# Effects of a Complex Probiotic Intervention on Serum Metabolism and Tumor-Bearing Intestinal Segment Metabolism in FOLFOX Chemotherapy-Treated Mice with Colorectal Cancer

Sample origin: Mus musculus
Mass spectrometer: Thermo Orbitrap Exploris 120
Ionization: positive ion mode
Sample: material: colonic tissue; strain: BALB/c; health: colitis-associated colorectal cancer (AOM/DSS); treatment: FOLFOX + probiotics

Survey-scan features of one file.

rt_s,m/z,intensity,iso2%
213,306.117,2.6e5,-
213,513.127,1.4e6,-
213,486.116,9.1e5,-
213,80.049,3.4e5,-
213,105.068,3.3e5,-
213,203.150,3.0e5,-
213,167.022,2.8e5,-
214,92.098,3.5e6,-
214,318.065,2.1e6,-
214,345.076,1.9e6,-
214,359.204,1.6e6,-
214,150.014,1.5e6,-
214,218.150,1.0e6,-
214,277.038,8.3e5,-
214,88.039,5.2e5,-
214,340.047,4.6e5,-
214,445.089,4.4e5,-
214,472.100,4.4e5,-
214,331.060,3.8e5,-
214,155.042,3.6e5,-
214,499.111,3.4e5,-
214,317.218,3.4e5,-
214,260.197,3.2e5,-
214,84.081,2.7e5,-
215,258.110,1.6e6,-
215,247.129,1.3e6,-
215,189.123,8.2e5,-
215,304.049,7.5e5,-
215,276.155,7.1e5,-
215,318.191,6.3e5,-
215,113.084,5.8e5,-
215,214.107,5.8e5,-
215,318.177,5.1e5,-
215,269.085,5.1e5,-
215,87.055,4.9e5,-
215,280.092,4.8e5,-
215,261.119,4.7e5,-
215,247.104,3.8e5,-
215,209.128,3.4e5,-
215,319.197,3.4e5,-
215,299.020,2.8e5,-
215,430.279,2.6e5,-
215,83.060,2.9e6,-
215,244.075,2.2e6,-
215,304.198,1.9e6,-
215,745.420,1.9e6,-
215,283.083,1.7e6,-
215,231.170,1.6e6,-
215,261.101,1.5e6,-
215,422.106,1.4e6,9
215,255.097,1.3e6,-
215,203.114,1.0e6,-
215,262.128,1.0e6,-
215,299.057,7.7e5,-
215,174.112,5.6e5,-
215,220.106,5.0e5,-
215,131.081,3.6e5,-
215,235.080,3.2e5,-
215,123.055,3.1e5,-
215,232.017,3.0e5,-
215,192.999,2.6e5,-
216,212.064,1.1e6,-
216,234.046,9.6e5,-
216,190.082,9.2e5,-
216,182.081,6.7e5,-
216,270.120,5.0e5,-
217,147.114,1.1e6,-
217,168.077,1.1e6,-
217,202.071,4.0e5,-
217,171.088,3.0e6,16
217,371.113,1.0e6,-
217,246.181,9.5e5,-
217,259.140,8.7e5,-
217,301.151,8.0e5,-
217,238.045,7.7e5,-
217,190.107,7.4e5,-
217,202.166,6.7e5,-
217,389.215,6.5e5,-
217,172.133,5.2e5,-
217,274.274,4.6e5,-
217,190.119,4.5e5,-
217,345.225,3.8e5,-
217,212.100,2.8e5,-
218,174.149,8.0e5,-
218,260.027,6.6e5,-
218,216.063,6.6e5,-
218,373.219,5.7e5,-
218,112.083,5.0e5,-
218,233.113,4.9e5,-
218,381.213,3.7e5,-
218,152.070,2.8e5,-
219,385.129,2.8e6,-
219,442.277,1.6e6,-
219,345.188,9.3e5,-
219,107.967,5.9e5,-
219,146.980,3.9e5,-
219,91.050,3.3e5,-
219,351.200,3.2e5,-
219,329.218,3.1e6,-
219,578.305,3.0e6,-
219,156.077,2.7e6,-
219,260.160,1.5e6,-
219,281.106,9.0e5,-
219,434.189,7.7e5,-
219,184.133,5.6e5,-
219,365.105,2.8e5,-
219,416.262,2.7e5,-
220,132.102,3.4e6,-
220,448.143,2.5e6,-
220,434.127,1.2e6,-
220,612.299,6.5e5,-
221,161.130,2.8e6,-
221,446.159,1.2e6,-
221,407.117,8.2e5,-
221,70.023,3.8e5,-
221,622.172,2.3e6,-
221,579.683,2.3e6,-
221,545.181,1.6e6,-
221,105.110,1.4e6,-
221,408.642,1.4e6,-
221,124.998,1.0e6,-
221,71.073,9.3e5,-
221,619.194,8.9e5,-
221,98.986,7.8e5,-
221,98.983,6.0e5,-
221,86.098,5.6e5,-
221,167.048,3.9e5,-
222,523.178,3.4e6,-
222,283.110,3.0e6,-
222,483.187,2.6e6,-
222,274.188,2.6e6,-
222,255.065,2.2e6,-
222,501.198,2.0e6,-
222,522.203,1.6e6,-
222,365.069,1.3e6,-
222,448.234,1.2e6,-
222,86.096,1.1e6,-
222,627.172,1.0e6,-
222,240.100,8.8e5,-
222,432.221,6.2e5,-
222,414.186,4.6e5,-
222,166.064,4.4e5,-
223,189.123,3.0e6,-
223,404.131,2.9e6,-
223,386.120,2.0e6,-
223,384.065,1.7e6,-
223,176.092,1.2e6,-
223,357.225,1.0e6,-
223,266.076,9.5e5,-
223,440.060,4.5e5,-
223,517.775,4.3e5,-
223,198.085,3.1e6,-
223,449.127,2.5e6,-
223,264.040,2.4e6,-
223,517.130,1.8e6,-
223,495.148,1.7e6,-
223,244.094,5.3e5,-
223,490.262,5.1e5,-
223,429.245,4.3e5,-
223,302.145,3.5e5,-
224,453.101,3.4e6,-
224,475.083,2.9e6,-
224,431.119,2.9e6,-
224,195.003,2.2e6,-
224,159.076,2.1e6,-
224,429.062,2.1e6,-
224,635.326,1.7e6,-
224,497.065,1.4e6,-
224,417.245,1.0e6,-
224,276.001,9.8e5,-
224,587.351,9.7e5,-
224,403.230,8.9e5,-
224,388.255,8.4e5,-
224,347.228,6.2e5,-
224,364.064,5.9e5,-
224,435.076,5.8e5,-
224,371.113,5.2e5,-
224,408.212,5.0e5,-
224,620.080,4.1e5,-
224,598.097,4.0e5,-
224,445.036,3.4e5,-
224,193.126,2.9e5,-
225,153.071,3.4e6,-
225,375.198,2.5e6,-
225,254.019,2.3e6,-
225,318.166,2.1e6,-
225,107.065,1.8e6,-
225,198.052,1.3e6,-
225,149.057,1.2e6,-
225,281.107,7.2e5,-
225,374.240,7.1e5,-
225,317.083,7.0e5,-
225,153.077,6.1e5,-
225,255.098,5.7e5,-
225,666.100,5.3e5,-
225,131.034,4.8e5,-
225,668.318,4.8e5,-
225,451.044,4.5e5,-
225,333.061,4.1e5,-
225,85.028,3.3e5,-
